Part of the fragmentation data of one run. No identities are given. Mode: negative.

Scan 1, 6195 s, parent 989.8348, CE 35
strong (>30%): 331.1879 337.4186 549.2639 577.2694 614.0630 689.3794 693.9443 811.6377 917.9810 940.0082 956.0317 961.6285 973.5852
medium (5-30%): 871.7458

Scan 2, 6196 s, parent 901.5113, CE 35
strong (>30%): 756.5401
medium (5-30%): 738.5422 755.7782
weak (<5%): 518.8170 737.5993 810.5001 816.2395 828.5880 842.2859 858.0165 883.9990 884.6512

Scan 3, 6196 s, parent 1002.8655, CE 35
strong (>30%): 573.7095 850.5798 872.1549 911.4376 945.2156 984.3787
medium (5-30%): 730.7043 856.6785 899.7769 922.8405 942.4858 983.5256 985.0710 985.8301

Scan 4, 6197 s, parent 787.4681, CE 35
strong (>30%): 537.3737
medium (5-30%): 225.0434 531.2286 538.4025 769.5034
weak (<5%): 532.1755 555.4468 728.3093 741.4425 742.6829 743.7285 768.6174 771.3505 772.5676

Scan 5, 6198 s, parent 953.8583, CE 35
strong (>30%): 699.7678 700.6285 938.8677
medium (5-30%): 938.2164

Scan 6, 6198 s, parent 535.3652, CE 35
strong (>30%): 273.1572 279.3236
medium (5-30%): 180.9853 199.1087 254.9053 467.3201 473.5388 489.4996 491.3633 493.5434 517.3343 518.3389 519.4228
weak (<5%): 155.1591

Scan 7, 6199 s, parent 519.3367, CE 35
strong (>30%): 475.3726 501.3723 502.4539 503.4036
medium (5-30%): 265.0275 476.3611 504.4207
weak (<5%): 263.0738 266.1100 459.4427 463.2653 465.3702 477.4461 491.5495

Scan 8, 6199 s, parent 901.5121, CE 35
strong (>30%): 756.5032
medium (5-30%): 738.4763 755.5228
weak (<5%): 536.5637 605.2744 682.3271 770.1567 810.6147 827.7687 828.6010 842.2537 857.3619 858.4178 884.3806

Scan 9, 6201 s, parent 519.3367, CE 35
strong (>30%): 475.3521 501.3967 502.4163 503.4046
medium (5-30%): 265.0590 476.4194 504.4880
weak (<5%): 263.1129 266.0471 477.4672 499.4322

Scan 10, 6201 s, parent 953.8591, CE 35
strong (>30%): 700.7236 938.8636
medium (5-30%): 699.7358
weak (<5%): 738.5993 911.1054

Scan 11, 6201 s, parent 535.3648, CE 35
strong (>30%): 273.1509 517.6074 519.4133
medium (5-30%): 155.0706 199.2376 255.2759 417.3678 463.8464 467.5528 473.5766 477.4587 490.4952 516.9149 518.4747

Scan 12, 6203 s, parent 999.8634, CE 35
strong (>30%): 982.4402
medium (5-30%): 588.6711 774.3795 853.0049 956.5554 983.8792
weak (<5%): 463.4272 827.6676 940.7764 955.7148 965.6234

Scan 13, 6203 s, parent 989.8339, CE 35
strong (>30%): 904.8163 971.0348
medium (5-30%): 589.3945 705.7004 846.0865 883.7723 911.8446 925.1376 926.9766 931.8220 935.9513 945.9294 957.1340 972.0100

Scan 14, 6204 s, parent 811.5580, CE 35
strong (>30%): 277.2902 765.3235
medium (5-30%): 513.1904 531.4689 539.2106 561.4530 593.2363 699.6039 751.6724 764.7220 767.6750 791.0105 793.3736 794.0591

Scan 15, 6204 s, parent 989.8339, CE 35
strong (>30%): 715.6516 768.3834 781.6587 830.1479 846.5101 931.3549 948.0403 953.8738 957.3822 963.8522 973.8424
medium (5-30%): 828.4176 886.9183 901.6548

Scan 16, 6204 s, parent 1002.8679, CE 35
strong (>30%): 423.2470 608.3306 842.5397 911.6206 940.8304 957.0876 972.8215 984.6182
medium (5-30%): 898.3127 900.9447 958.5953 962.2637 966.9652 987.6458

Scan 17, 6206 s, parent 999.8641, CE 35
strong (>30%): 982.4214 983.5442
medium (5-30%): 399.2051 547.4246 614.5325 615.5232 657.3990 702.6585 746.1818 855.4545 897.6957 997.5717

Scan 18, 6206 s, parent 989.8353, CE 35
strong (>30%): 803.5295 891.5674 929.9540 951.3003 955.8728 972.0303
medium (5-30%): 531.6090 553.7292 713.3841 887.2196 928.1364 931.4506 945.7767 972.7025

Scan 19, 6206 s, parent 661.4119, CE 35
strong (>30%): 393.3094 615.0382 616.7365 617.6595 643.4100
medium (5-30%): 433.3557 539.5726 579.4930 596.9925 601.4160 615.7808 641.0097 642.4324 645.4542

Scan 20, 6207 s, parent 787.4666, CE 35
strong (>30%): 531.2754 537.2960
medium (5-30%): 225.0144 538.3709 742.8636 769.5672
weak (<5%): 465.2364 532.3027 719.2546 725.7831 741.7422 743.5988 767.0959 771.8083

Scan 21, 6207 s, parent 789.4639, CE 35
strong (>30%): 539.2963 540.3514
medium (5-30%): 226.9935 533.3086 534.3054 541.4121 745.8387 771.7303 772.5536
weak (<5%): 340.2379 537.2127 727.8833 731.0324 732.5574

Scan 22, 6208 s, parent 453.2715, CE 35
strong (>30%): 391.4388 407.2984 435.4893
medium (5-30%): 395.4853 408.4816 434.7064
weak (<5%): 252.9319 349.2921 365.2236 373.3265 375.2486 413.2005 417.4182 423.4557

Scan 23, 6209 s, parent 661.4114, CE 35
strong (>30%): 393.4603 597.4450 615.4924 617.6340 643.6791
medium (5-30%): 432.6866 539.3926 557.1686 599.5742 614.7968 616.6578 625.4555 642.8886 645.3332

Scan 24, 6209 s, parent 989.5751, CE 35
strong (>30%): 392.8087 543.2345 581.3228 759.3021 816.8038 818.7375 825.0774 843.6219 875.6993 880.7782 895.0714 970.8320
medium (5-30%): 525.2628 951.2139

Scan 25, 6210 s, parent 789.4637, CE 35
strong (>30%): 539.4292 540.3114
medium (5-30%): 227.1252 533.2609 534.3539 557.2322 745.8729 771.6447 772.7184
weak (<5%): 538.0640 541.4629 675.6655 734.2609 746.7538

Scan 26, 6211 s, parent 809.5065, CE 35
strong (>30%): 724.9727 741.2106 763.0297 764.8052 773.1831 790.8199 791.6375 809.5097
medium (5-30%): 295.7891 507.8382 591.0163 619.7880 745.1920 749.7546

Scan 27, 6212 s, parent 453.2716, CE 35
strong (>30%): 407.3589 435.4468
medium (5-30%): 381.2730 390.4794 393.2755 408.4933 434.3156
weak (<5%): 363.3814 365.0650 367.2708 395.3665 417.1550 423.5070 425.4863

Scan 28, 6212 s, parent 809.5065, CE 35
strong (>30%): 766.9493 773.6411 791.1087 792.3669
medium (5-30%): 480.1005 538.3948 557.4011 591.7374 592.5624 635.7369 674.0389 721.7119 764.4117 778.4421

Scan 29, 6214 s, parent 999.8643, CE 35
strong (>30%): 981.7656
medium (5-30%): 852.3774 980.7812 982.7471
weak (<5%): 472.2209 513.0522 593.7645 699.0361 732.4526 956.7223 997.7825

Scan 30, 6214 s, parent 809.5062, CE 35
strong (>30%): 539.4930 552.5944 593.7265 705.0565 725.9952 749.0985 752.5977 765.5564 766.2039 770.8421 773.9956 779.4019 791.0147 792.0978

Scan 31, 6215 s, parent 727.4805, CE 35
strong (>30%): 580.9714 581.6373 709.5237
medium (5-30%): 413.2327 431.3112 459.4102 641.2167 643.0297 663.0046 683.4401 691.5703 708.6021 711.4742 712.7216

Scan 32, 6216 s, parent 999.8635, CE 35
strong (>30%): 955.8235 981.6594 982.4615
medium (5-30%): 481.4275 728.2367 751.0446 770.4391 773.9648 905.0020 925.8241 953.8372 954.8018 980.8452 983.0687

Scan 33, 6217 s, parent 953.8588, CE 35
strong (>30%): 699.7382 937.8240
weak (<5%): 699.0090 909.6544

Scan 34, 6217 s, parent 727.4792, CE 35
strong (>30%): 581.5466
medium (5-30%): 285.3307 313.3098 413.4551 431.2675 473.3012 580.7719 641.0651 662.9227 682.9043 708.6754 709.4402 711.5156 712.5529

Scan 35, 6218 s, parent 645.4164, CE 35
strong (>30%): 581.0540
medium (5-30%): 601.5608 627.5339 628.5579
weak (<5%): 215.2749 389.4147 390.4479 511.7048 519.7765 549.2176 585.5316 599.3210 603.3742 626.7783

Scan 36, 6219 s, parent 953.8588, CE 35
strong (>30%): 699.6706 937.8027

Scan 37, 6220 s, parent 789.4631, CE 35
strong (>30%): 533.1655 539.3753
medium (5-30%): 227.0662 537.3519 538.5085 540.4286
weak (<5%): 225.0436 531.4022 534.2568 551.4016 557.4557 704.9589 744.6666 771.5880

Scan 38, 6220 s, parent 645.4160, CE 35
strong (>30%): 581.0396
medium (5-30%): 279.3040 529.3654 565.5460 601.4761 627.4470 628.7097
weak (<5%): 381.2753 389.1909 577.6489 585.5309 600.0779 609.4070 629.5912

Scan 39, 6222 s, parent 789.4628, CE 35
strong (>30%): 533.2656 539.4148
medium (5-30%): 227.0327 537.2778 538.3177 540.4332 771.6342
weak (<5%): 225.0190 531.2159 532.2748 551.2265 557.4376 705.0668 745.8493

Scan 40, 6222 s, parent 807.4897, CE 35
strong (>30%): 249.2495 293.3341 761.0154 763.2169 788.7399 789.8275
medium (5-30%): 253.0464 485.0991 715.7198 719.8611 743.7999 747.2141 761.9573 786.7720

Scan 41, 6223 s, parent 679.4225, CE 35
strong (>30%): 619.4951 633.1647 635.0601 660.6127 661.6026
medium (5-30%): 577.7783 591.3757 593.0124 605.4706 616.8442 617.6354 621.2296 633.8217 643.5895

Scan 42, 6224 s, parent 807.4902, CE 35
strong (>30%): 293.2910 760.7746 761.4536 788.6422 789.4623
medium (5-30%): 275.2708 511.2280 529.3251 705.6494 734.0172 746.7245 747.5620 759.8188 763.7360

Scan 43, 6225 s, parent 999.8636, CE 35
strong (>30%): 983.8719
medium (5-30%): 531.6926 605.4771 606.4908 657.1163 731.3596 836.1699 847.6642 927.2288 929.7501 955.5649 957.7585 965.6476 981.9226

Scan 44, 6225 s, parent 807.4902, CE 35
strong (>30%): 275.2999 293.2982 762.0771 789.8378 790.7702
medium (5-30%): 249.2869 294.2816 512.0923 514.7835 530.1429 649.7689 705.8172 734.8477 764.0031

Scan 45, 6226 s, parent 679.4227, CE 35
strong (>30%): 618.5237 619.6091 635.0838 660.6881 661.5725
medium (5-30%): 393.1549 591.5150 605.7706 615.3511 616.3536 620.6771 621.5572 633.4658 643.6324

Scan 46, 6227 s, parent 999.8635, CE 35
strong (>30%): 490.9897 855.8085 871.5165 984.4255
medium (5-30%): 381.1882 564.5161 854.8392 867.1208 869.4161 923.3654 937.1010 951.4209 963.4912 966.1094

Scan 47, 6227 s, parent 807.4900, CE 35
strong (>30%): 250.1833 275.3178 294.3278 762.3780 789.9332 790.8190
medium (5-30%): 249.2271 493.3765 529.0113 721.7416 745.4898 746.5053 748.5330 764.4249

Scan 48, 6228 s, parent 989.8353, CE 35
strong (>30%): 486.0353 662.3447 678.2241 909.9990 928.4373 929.6279 972.2876 973.2263
medium (5-30%): 279.1126 944.7480 946.3970

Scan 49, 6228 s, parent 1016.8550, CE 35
strong (>30%): 700.4419 734.3537 760.7391 762.6189 998.1901 999.0408 1000.3473 1002.0135
medium (5-30%): 374.2641 761.6052 763.4630 857.7997 987.2820 1001.1169

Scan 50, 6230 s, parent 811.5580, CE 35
strong (>30%): 269.2952 277.2635 278.2230 535.4287 559.2305 766.0929 793.1093
medium (5-30%): 270.2935 505.4841 533.4473 563.6435 578.5447 749.6368 780.5336

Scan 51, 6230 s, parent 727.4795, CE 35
strong (>30%): 581.5359 582.5359
medium (5-30%): 285.1140 413.3535 431.2333 432.4135 611.6046 644.1301 683.4366 709.6004 710.3735 711.8163 712.7638 713.7670

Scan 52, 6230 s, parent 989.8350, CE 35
strong (>30%): 599.4683 625.7894 711.8096 743.4614 884.4290 938.8873 941.2269 947.1985 950.9470 960.5333 972.1138 973.3081 975.6138
medium (5-30%): 431.1545

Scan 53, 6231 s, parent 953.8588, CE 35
strong (>30%): 700.8409 701.7821 939.8176
medium (5-30%): 700.0383
weak (<5%): 442.5305 911.8698 937.6165

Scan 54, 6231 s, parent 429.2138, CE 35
strong (>30%): 411.1723
medium (5-30%): 143.9740 158.9027 160.9669 175.8830 176.9982 393.3130 396.3990 414.3171
weak (<5%): 160.0030 367.3412 385.2987 409.2559 413.4879

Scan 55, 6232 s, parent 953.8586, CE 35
strong (>30%): 700.6166 938.9091
medium (5-30%): 699.6432

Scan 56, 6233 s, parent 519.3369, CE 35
strong (>30%): 475.3647 501.4119 502.4739 503.3760
medium (5-30%): 265.0815 476.4457 504.4849
weak (<5%): 262.9434 266.1405 477.3497 478.2369 499.3336

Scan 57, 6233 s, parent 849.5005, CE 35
strong (>30%): 803.2960
medium (5-30%): 831.2275 831.9612 833.6586
weak (<5%): 488.7747 555.2667 689.7974 695.1227 705.4291 749.4799 774.9359 790.0073 805.7121 812.9939

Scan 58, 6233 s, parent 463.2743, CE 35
strong (>30%): 445.4034 447.3757 448.4506
medium (5-30%): 208.9539 444.6684 446.4241
weak (<5%): 209.9957 419.4774 431.4342 443.1469

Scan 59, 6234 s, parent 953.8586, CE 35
strong (>30%): 701.6838 939.8354
medium (5-30%): 699.4692 700.7214
weak (<5%): 659.7267 675.1954 935.8653 938.0144

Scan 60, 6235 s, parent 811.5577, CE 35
strong (>30%): 269.3200 277.1943 765.2635
medium (5-30%): 504.8960 521.2899 531.3167 555.4363 707.5009 743.4200 763.6696 764.5436 790.9607 792.4727 793.7676

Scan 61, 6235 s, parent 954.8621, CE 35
strong (>30%): 700.7050 938.9021
medium (5-30%): 699.5672
weak (<5%): 937.6356

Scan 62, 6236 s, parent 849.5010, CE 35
strong (>30%): 803.2725
medium (5-30%): 445.2200 705.1074 787.2907 830.5635 831.6984 833.6396
weak (<5%): 277.3479 595.3338 631.5575 705.7672 783.1275 805.9138 829.1871

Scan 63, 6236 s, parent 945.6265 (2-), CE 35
strong (>30%): 327.3504 597.4612 605.4003 689.5205 759.5623 881.6135 884.1213 885.8763 904.2980 910.7026 926.0787 927.8553 929.0182
medium (5-30%): 926.7017

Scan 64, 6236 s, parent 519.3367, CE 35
strong (>30%): 475.3748 501.3566 502.4097 503.3991
medium (5-30%): 265.0965 476.3825 504.4791
weak (<5%): 266.1006 459.3611 477.3799 499.4593

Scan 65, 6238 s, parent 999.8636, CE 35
strong (>30%): 550.0463 708.9789 739.3582 956.9695 982.3922 983.5735
medium (5-30%): 690.8651 701.4622 961.1078 979.6836 999.8777

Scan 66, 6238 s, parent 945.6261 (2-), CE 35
strong (>30%): 774.0314 857.7350 927.5762
medium (5-30%): 551.3195 639.9120 692.0334 716.4800 783.2905 813.8419 881.5031 884.0989 885.9485 902.9318 925.7546

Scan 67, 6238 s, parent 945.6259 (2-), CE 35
strong (>30%): 880.8834 927.7474
medium (5-30%): 608.5362 649.6196 726.0541 744.3897 760.9861 815.7458 865.4815 884.5482 900.6799 913.5563 924.9193 925.7470

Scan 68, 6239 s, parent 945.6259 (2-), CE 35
strong (>30%): 882.0361 902.0070 909.5665 925.9335 928.1177
medium (5-30%): 620.5231 773.8394 822.6274 931.3868

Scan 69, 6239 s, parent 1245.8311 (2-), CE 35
strong (>30%): 931.0520 976.8966 1200.0182

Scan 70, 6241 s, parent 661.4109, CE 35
strong (>30%): 393.3517 433.2840 597.2391 615.2458 643.3098
medium (5-30%): 539.4863 557.1606 579.5406 599.2623 616.2499 617.0590 617.7744 625.5986 645.5078

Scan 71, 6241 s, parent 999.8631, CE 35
strong (>30%): 857.0729 982.5587 983.3579
medium (5-30%): 669.9551 851.9886 939.9604 945.4851 967.5886

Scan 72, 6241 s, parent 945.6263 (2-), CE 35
strong (>30%): 881.0421
medium (5-30%): 659.5963 730.5471 883.8466 884.9067 886.2540 898.8385 902.0296 910.2600 914.5380 924.9152
weak (<5%): 574.9069 801.0401 887.8080

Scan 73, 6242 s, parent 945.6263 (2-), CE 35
strong (>30%): 901.9630 927.9112
medium (5-30%): 565.2037 685.9788 714.9550 865.9455 887.5833 898.2057 927.1554 928.8251

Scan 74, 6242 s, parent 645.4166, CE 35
strong (>30%): 293.1912 524.3972 538.2798 567.5999 572.6307 574.9391 581.9531 583.7349 601.7912 626.3801 627.7160 628.5471 629.7731
medium (5-30%): 498.2949

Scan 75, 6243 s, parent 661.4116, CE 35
strong (>30%): 393.3928 433.1851 557.2830 597.1972 615.2686 617.4514 643.5934
medium (5-30%): 519.6055 539.4095 561.3339 579.3893 593.9333 641.1863 642.5370

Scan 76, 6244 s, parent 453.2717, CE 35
strong (>30%): 391.4336 407.4226
medium (5-30%): 379.2874 393.2562 395.2072 408.4439 434.9245
weak (<5%): 241.2481 269.2396 311.3495 329.4019 389.4549 417.4503 436.4205

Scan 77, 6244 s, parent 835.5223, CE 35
strong (>30%): 581.3187 775.4721 817.3311 818.5711
medium (5-30%): 539.5916 686.6637 747.5811 763.7634 781.5613 789.5142 791.5738 814.7982 819.4756 820.4479

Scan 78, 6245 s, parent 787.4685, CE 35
strong (>30%): 531.3205 537.3034
medium (5-30%): 225.0896 538.3257 743.6231 769.4832
weak (<5%): 532.3300 533.5424 549.3563 555.3751 727.7177 733.5424 740.9935 771.2787

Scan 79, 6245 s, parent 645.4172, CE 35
strong (>30%): 582.0209 600.3369 601.8962 602.8344 628.5108
medium (5-30%): 279.0638 297.1053 388.1358 484.2356 565.6811 574.4229 581.1815 598.3398 627.5710

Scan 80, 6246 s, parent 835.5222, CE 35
strong (>30%): 539.2714 733.5799 789.4012 790.7374 791.9288 816.6002 817.6592 819.6880 820.6260
medium (5-30%): 675.3757 692.0566 692.9518 773.7387 775.6887

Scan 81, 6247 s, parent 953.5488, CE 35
strong (>30%): 699.5962 937.8812
weak (<5%): 375.0811 701.6579 932.4707

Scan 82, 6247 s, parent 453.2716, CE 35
strong (>30%): 407.3296 435.4200
medium (5-30%): 381.3175 393.2076 395.3750 408.4659 409.4426 434.8113
weak (<5%): 327.2851 365.3736 373.8197 417.1627 425.7337 436.9512

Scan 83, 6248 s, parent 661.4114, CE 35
strong (>30%): 598.3176 617.6091 618.7354 643.1725 643.9424
medium (5-30%): 393.1987 394.3381 540.3749 558.4090 573.7663 616.1240 626.1339 633.7397 644.8143

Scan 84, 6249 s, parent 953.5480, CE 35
strong (>30%): 699.6542 937.7930
weak (<5%): 923.0007 938.6068

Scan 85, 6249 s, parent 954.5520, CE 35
strong (>30%): 699.5959 937.8273
medium (5-30%): 700.6329 938.8456

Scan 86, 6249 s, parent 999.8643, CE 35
strong (>30%): 981.5583 982.6392
medium (5-30%): 746.8320 819.1255 880.7926 895.9131 925.5413 937.7504 955.6270 980.0032 983.7134
weak (<5%): 901.9702 927.9570

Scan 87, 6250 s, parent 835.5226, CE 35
strong (>30%): 790.2642 790.9206 818.7274
medium (5-30%): 454.6808 465.2674 582.1895 662.4348 719.8817 773.6508 776.4229 792.1591 806.8609 817.5684 820.1444

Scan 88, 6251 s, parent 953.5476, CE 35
strong (>30%): 699.5962 937.8648
medium (5-30%): 700.6854 938.8625

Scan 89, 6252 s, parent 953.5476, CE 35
strong (>30%): 700.6579 938.8694
medium (5-30%): 699.7144 701.7853 940.0013
weak (<5%): 535.0856

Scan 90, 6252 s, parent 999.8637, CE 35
strong (>30%): 912.1481 981.3027 982.3342
medium (5-30%): 715.7227 780.3145 913.0876

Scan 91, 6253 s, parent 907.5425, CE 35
strong (>30%): 277.2272 379.1680 397.2196 629.2100 647.4046 656.9476 675.0793
medium (5-30%): 415.1396 579.8375 591.8425 657.5901 693.6324 803.7974 889.6749

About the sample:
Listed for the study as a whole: Petroselinum crispum, blank sample
MS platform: LTQ-FT (Thermo Fisher Scientific)
Sample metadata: treatment: greenhouse grown, 34S labeled; tissue: shoot; organism: Petroselinum crispum; cultivar: Paramount
Data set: LC-MS analysis of parsley
